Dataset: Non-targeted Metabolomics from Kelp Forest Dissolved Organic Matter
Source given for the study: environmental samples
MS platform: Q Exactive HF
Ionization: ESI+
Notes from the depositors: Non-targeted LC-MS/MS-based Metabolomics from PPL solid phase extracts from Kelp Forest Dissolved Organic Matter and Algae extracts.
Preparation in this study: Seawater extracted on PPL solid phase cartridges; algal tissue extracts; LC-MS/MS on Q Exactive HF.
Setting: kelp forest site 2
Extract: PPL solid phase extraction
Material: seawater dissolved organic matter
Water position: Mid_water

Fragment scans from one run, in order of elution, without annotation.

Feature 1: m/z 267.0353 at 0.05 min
LARGE (>50%): [73.0474 91.0579]
MEDIUM (10-50%): [229.0015 265.0196 252.9835 267.0350 227.0225]
SMALL (<10%): [251.0043 247.0124 225.0427 240.9468 211.0275 248.9892 114.0732 250.9687 75.0267 59.0316 192.9831 61.0110 223.0256]

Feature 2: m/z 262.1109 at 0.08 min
LARGE (>50%): [239.0950 91.0578]
MEDIUM (10-50%): [73.0474 219.9025 221.0844]
SMALL (<10%): [244.2269 68.9001 168.0592]

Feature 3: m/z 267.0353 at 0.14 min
LARGE (>50%): [73.0474 91.0579]
MEDIUM (10-50%): [229.0015 252.9835 265.0195 267.0351 227.0225]
SMALL (<10%): [251.0039 225.0428 211.0266 247.0121 248.9887 250.9696 240.9480 114.0735 192.9828 223.0269 61.0110 75.0267]

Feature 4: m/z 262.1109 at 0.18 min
LARGE (>50%): [239.0949]
MEDIUM (10-50%): [91.0578 73.0474 221.0853]

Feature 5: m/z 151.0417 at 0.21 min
LARGE (>50%): [151.0412 95.0858]
MEDIUM (10-50%): [123.0806 81.0704 100.9356 109.0648 93.0545 79.0548 95.0498 91.0579 93.0953 109.1022 105.0705 73.0472 75.0440 75.0265]

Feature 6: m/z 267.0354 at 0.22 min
LARGE (>50%): [73.0474 91.0579]
MEDIUM (10-50%): [229.0014 252.9833 265.0198 267.0354 227.0226]
SMALL (<10%): [251.0043 225.0426 211.0269 247.0130 248.9882 250.9697 114.0736 240.9468 192.9830 61.0111 75.0267]

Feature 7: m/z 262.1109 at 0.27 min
LARGE (>50%): [239.0950 91.0578]
MEDIUM (10-50%): [73.0474 221.0851]
SMALL (<10%): [224.2795 141.8440 96.9778 69.9539 128.1154]

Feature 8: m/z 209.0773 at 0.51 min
LARGE (>50%): [186.0611 158.0663]
MEDIUM (10-50%): [176.0768 204.0717]
SMALL (<10%): [162.9938 140.0558 168.0504 209.0771]

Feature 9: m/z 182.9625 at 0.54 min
LARGE (>50%): [162.9937 134.9989]
MEDIUM (10-50%): [153.0094 116.9885 144.9832 172.9781]
SMALL (<10%): [98.9781 126.9728 160.0641 160.0821 86.9932 178.0748 105.0035 160.0458 68.9827 158.0150 154.9674]

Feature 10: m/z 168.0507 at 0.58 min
LARGE (>50%): [158.0663]
SMALL (<10%): [140.0557 112.1121 159.1214 59.0065 160.1687 64.0163]

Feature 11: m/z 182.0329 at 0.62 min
LARGE (>50%): [117.9907 136.0011]
MEDIUM (10-50%): [99.9800 58.9540 159.0169]
SMALL (<10%): [102.0221 141.0064 160.8810]

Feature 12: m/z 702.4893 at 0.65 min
LARGE (>50%): [80.9484]
MEDIUM (10-50%): [82.9454 292.7848 294.7818]
SMALL (<10%): [350.7433 198.8621 352.7402 256.8205 196.8651 290.7877 138.9066 410.6996 234.8263 254.8227 258.8184 140.9032 408.7015 96.9223 218.0893 296.7798 354.7376 232.8300]

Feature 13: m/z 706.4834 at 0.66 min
LARGE (>50%): [80.9484 82.9454]
MEDIUM (10-50%): [294.7815 296.7790]
SMALL (<10%): [292.7846 354.7349 352.7411 198.8631 96.9220 216.7702 138.9064 256.8221 258.8183 200.8587 254.8267 140.9036 196.8651 98.9194 234.8262 298.7768 216.7966 303.3356 414.6919 236.8221 356.7339 350.7445 412.6922 410.6969 260.8150]

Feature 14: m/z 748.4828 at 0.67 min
LARGE (>50%): [80.9484]
MEDIUM (10-50%): [82.9455 292.7857 294.7815 222.8787]
SMALL (<10%): [164.9205 96.9221 352.7404 198.8619 280.8377 290.7862 282.8356 350.7428 234.8261 196.8660 296.7800 256.8199 138.9061 303.3440 140.9026 224.8773 340.7934 244.8567 254.8227 98.9193]

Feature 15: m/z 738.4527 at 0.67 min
LARGE (>50%): [80.9483]
MEDIUM (10-50%): [82.9454 96.9221 292.7845]
SMALL (<10%): [216.9111 294.7814 98.9195 290.7889 350.7438 196.8652 138.9067 198.8617 256.8186 234.8270 303.3428 296.7802 254.8226 272.7939]

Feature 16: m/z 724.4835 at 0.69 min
LARGE (>50%): [80.9484]
MEDIUM (10-50%): [256.8208 82.9455 198.8620 196.8650 254.8236 258.8178 138.9066 140.9033]
SMALL (<10%): [200.8588 96.9224 217.7650 372.7380 98.9194 314.7792 432.6947 374.7372 316.7735 303.3293]

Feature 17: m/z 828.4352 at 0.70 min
LARGE (>50%): [80.9484]
MEDIUM (10-50%): [82.9455 256.8204 198.8626 196.8652]
SMALL (<10%): [292.7832 254.8235 294.7806 360.7724 244.8553 96.9221 138.9066 258.8174 302.8127 242.8572 350.7437 140.9033 200.8597 410.7018 420.7284 358.7750 303.3222 290.7873 362.7695 304.8086 372.7381 314.7781 524.6157 418.7329]

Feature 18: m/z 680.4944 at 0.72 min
LARGE (>50%): [80.9484 96.9222]
MEDIUM (10-50%): [82.9455 98.9192 292.7839]
SMALL (<10%): [294.7821 198.8621 256.8219 196.8655 272.7956 140.9040 138.9066 290.7883 350.7462 270.7963 399.3702 217.9051 214.8358 62.9848]

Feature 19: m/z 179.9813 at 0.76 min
LARGE (>50%): [100.0247]
MEDIUM (10-50%): [118.0351 82.0144 179.9812]
SMALL (<10%): [121.0891 157.0180 174.9761 163.0612 121.0645 123.0406 156.9654]

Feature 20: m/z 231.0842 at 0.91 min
LARGE (>50%): [231.0840]
MEDIUM (10-50%): [130.0864]
SMALL (<10%): [213.0601 86.0968 124.0752 74.0008 138.0669 62.0519 84.0446]

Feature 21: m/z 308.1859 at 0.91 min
LARGE (>50%): [308.1855]
SMALL (<10%): [166.0725 290.1414 222.8780 98.0604 164.9196 74.0970 162.0900 127.0321 280.3221 108.0810 163.1859 109.0773 112.0399]

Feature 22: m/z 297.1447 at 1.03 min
LARGE (>50%): [297.1462]
MEDIUM (10-50%): [279.1366 279.0976]
SMALL (<10%): [178.0861 269.0782 228.8577 70.0657 189.1015 99.0452 237.1249]

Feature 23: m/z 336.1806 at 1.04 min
LARGE (>50%): [336.1809]
SMALL (<10%): [318.1730 74.0971 109.0763 228.0347 80.9485 60.0689 95.0477]

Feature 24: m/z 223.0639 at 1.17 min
LARGE (>50%): [120.0810 205.0984 164.9204]
MEDIUM (10-50%): [179.0810 163.0866 177.1029 161.0708 205.1347 149.0955 135.0803]
SMALL (<10%): [187.0880 159.8503 148.0779 163.0379 178.0855]

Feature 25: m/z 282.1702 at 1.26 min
LARGE (>50%): [282.1726]
SMALL (<10%): [224.1096 224.0289 264.0905 74.0970 70.0656 264.1620 208.1348 61.9624 112.0764 166.0863 124.1378]

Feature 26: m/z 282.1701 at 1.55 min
LARGE (>50%): [282.1728]
SMALL (<10%): [208.1338 222.1495 264.0888 264.1282 70.0658 74.0971 222.0760 218.0810 264.1631 236.0916 136.0760 175.0753 204.1376 150.1287 166.0855 88.0401 192.1013 110.0598 265.1169 182.0810 150.0548 197.8389 161.0956]

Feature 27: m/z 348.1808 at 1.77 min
LARGE (>50%): [74.0969 332.1199 223.1263]
MEDIUM (10-50%): [70.0656 315.1368 305.1153 333.1448 162.0543 166.1232 235.2628]

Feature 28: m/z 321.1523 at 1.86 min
LARGE (>50%): [303.1404]
MEDIUM (10-50%): [289.1182]
SMALL (<10%): [229.0976 243.1131 261.1230 275.0991 271.1068 230.1048 275.1389 220.0047]

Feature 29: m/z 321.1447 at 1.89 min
LARGE (>50%): [303.1395 321.1476]
MEDIUM (10-50%): [289.1185 229.0983]
SMALL (<10%): [275.1385 243.1135 271.1074 303.0969 219.8441 230.1063 259.1439 261.1233 131.0858 202.1106 152.1439 215.0703]

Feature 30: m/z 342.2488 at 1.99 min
LARGE (>50%): [74.0971]
SMALL (<10%): [57.0707 324.1085 173.0970 123.0793 306.0975 135.0803 278.1042 87.0447 224.1639 114.0660 93.0704 112.0874 147.1159 264.0888 175.0739 111.0447 177.0915 133.0634 232.0962 86.0968 290.9265 70.0657 110.0598 250.1034 224.2485 79.0548 162.0903 274.7563 60.0453 88.0397]

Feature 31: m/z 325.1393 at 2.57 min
LARGE (>50%): [325.1356 307.1260 210.1594 307.1707]
MEDIUM (10-50%): [142.0973 74.0971 147.0801 219.0415 279.1324 201.0914 293.1120 173.0965 289.1115 187.0756 205.0864 262.1080 215.1072 119.0858 175.0760 233.0818 177.0910 124.0757 243.1024 159.0806 189.0912 261.1143 105.0704 163.0748 161.0599 145.0645 280.1171 161.0966 145.1012 123.0807 83.0498 124.1125]

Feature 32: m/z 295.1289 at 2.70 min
LARGE (>50%): [295.1259 124.0760]
MEDIUM (10-50%): [277.1168 263.1394 231.0994 263.1047 189.0898 161.0956 120.0809 147.0801 203.1067 159.0802 175.0755 203.0704 249.1151 163.0755 161.0600 145.1010 277.1552 119.0856 177.0907 232.0969 133.1013 149.0599 245.1272 69.0341 105.0700 175.1114 149.0961 173.0961 121.0646 189.0549 179.0699 191.0695 83.0496 143.0855]

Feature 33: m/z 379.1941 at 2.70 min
LARGE (>50%): [347.1674 379.1898]
MEDIUM (10-50%): [74.0971]
SMALL (<10%): [361.1350 347.1264 315.1240 333.1376 158.0809 227.1068 157.1008 199.0742 173.0952 213.0899 241.1211 199.1112 343.1209 241.0844 201.0902 255.1010 319.1253 301.1140 215.1052 297.1141 185.0963 187.1112 69.0341 229.0857 163.0749 171.0800 161.0961 221.9317 175.0750 119.0860 269.1176 131.0852 269.0831]

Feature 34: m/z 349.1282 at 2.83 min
LARGE (>50%): [331.1267 303.1275 197.0961 285.1131 243.1022 271.0993 159.0806 185.0960 215.1063 157.1007 289.1143 257.1184 143.0853 331.1655 173.0965 201.0903]
MEDIUM (10-50%): [74.0969 69.0340 219.8115 317.1502 225.0915 199.1114 109.0649 187.1115 215.0689 229.0839 213.0905 171.1166 135.0807 111.0434 131.0861 171.0800 95.0494 183.0803 183.1169 145.1015]

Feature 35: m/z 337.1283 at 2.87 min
LARGE (>50%): [319.1256 291.1318 287.1382 217.0840 305.1499 305.1121 159.0811 273.1154 231.1003]
MEDIUM (10-50%): [173.0965 245.1191 189.0911 319.1660 227.1070 175.0751 245.0841 199.1122 259.1018 157.1011 171.0809 277.1153 175.1117 185.0966 187.1115 147.0807 301.1113 213.0913 255.1028 203.0703 199.0757 150.0549 119.0859 161.0965 203.1075 163.0757 145.1015]

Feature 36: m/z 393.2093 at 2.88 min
LARGE (>50%): [393.2075]
MEDIUM (10-50%): [74.0970]
SMALL (<10%): [218.1244 375.1527 375.1096 255.1013 329.1034 211.1117 301.1087 215.0684 241.0851 83.0497 109.0648 239.1073 229.0857 273.1131 347.1141 333.1003 157.1005 227.1061 185.0961 213.1275 55.0185 347.1572 143.0853 147.0802 69.0341 213.0910 191.0693 283.0982 329.1423 187.0752 201.0911 197.0959 124.0754 135.0804]

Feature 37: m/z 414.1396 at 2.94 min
LARGE (>50%): [74.0971]
SMALL (<10%): [57.0706 361.1303 333.1340 379.1415 303.3357 70.0658 109.0652 259.0974 185.0961 269.1497 275.0911 152.0569 161.0966 173.0973 179.0679 215.1067 203.0708 70.0790]

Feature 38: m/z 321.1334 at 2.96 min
LARGE (>50%): [303.1313 289.1565 173.0958 201.0905 229.0837 187.0752 215.1051 145.1011 159.0806 143.0854 187.1114 175.0757 275.1320 303.0903 257.1189 157.1009]
MEDIUM (10-50%): [229.1232 109.0651 261.0784 275.0942 215.0698 161.0964 261.1177 145.0647 131.0857 197.0956 289.1173 247.1005 189.0910 239.1070 177.0907 105.0701 171.1170 83.0495 169.1010 163.0750]

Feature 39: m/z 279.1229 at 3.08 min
LARGE (>50%): [173.0957 188.1069 159.0800 145.1010 205.0840 261.1180 233.1145 187.0750 216.1017 191.1055 187.1112 219.1032 159.1169 177.0911 131.0857 147.0800 233.0783 145.0647 119.0860 215.1065]
MEDIUM (10-50%): [161.0964 163.0756 175.0756 191.0708 109.0654 173.0602 143.0856 201.0912 135.0804 133.1011 105.0703 121.0651 215.0703 201.0543 219.0653 93.0704]

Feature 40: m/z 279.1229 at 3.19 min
LARGE (>50%): [173.0959 233.1139 159.0807 215.1063 145.1009 261.1158 219.1021 187.0747 187.1125 163.0749 191.1054 201.0900 205.0838 177.0909]
MEDIUM (10-50%): [147.0802 121.0645 135.0804 219.0653 119.0856 161.0960 131.0853 247.1071 105.0701 173.0598 149.0595 234.1123 189.0909 145.0644 149.0961 133.1011 233.0825 191.0697 109.0650 163.1116 117.0700 123.0806]
